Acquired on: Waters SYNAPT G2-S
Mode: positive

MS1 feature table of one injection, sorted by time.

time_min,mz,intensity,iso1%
5.09,337.083,5.9e2,-
5.09,874.216,5.1e2,-
5.09,427.064,4.2e2,-
5.10,221.076,4.5e2,-
5.10,550.603,4.3e2,-
5.10,284.320,8.4e2,-
5.10,237.051,8.4e2,-
5.10,1057.252,7.7e2,-
5.10,455.099,5.0e2,-
5.11,1128.268,6.0e2,53
5.11,688.167,5.4e2,-
5.11,836.194,5.2e2,-
5.15,1130.260,7.5e2,-
5.15,240.265,3.9e2,-
5.16,1022.246,5.5e2,-
5.16,1128.260,8.2e2,-
5.16,463.088,4.9e2,-
5.16,1024.249,4.2e2,-
5.16,799.211,5.8e2,71
5.16,950.247,4.1e2,-
5.16,355.055,3.8e2,-
5.17,212.133,4.7e2,-
5.18,1131.269,6.1e2,-
5.18,1098.273,5.7e2,-
5.18,836.204,4.5e2,-
5.18,1023.264,6.7e2,-
5.18,152.115,6.1e2,-
5.18,613.149,5.1e2,-
5.18,242.276,4.2e2,-
5.18,354.156,3.9e2,-
5.18,984.233,5.7e2,-
5.23,949.249,5.1e2,-
5.23,1098.264,4.9e2,-
5.23,262.053,5.9e2,-
5.23,337.089,5.4e2,-
5.23,984.226,5.3e2,-
5.24,836.195,5.0e2,-
5.24,237.058,4.4e2,-
5.24,538.141,5.2e2,-
5.24,447.115,4.7e2,-
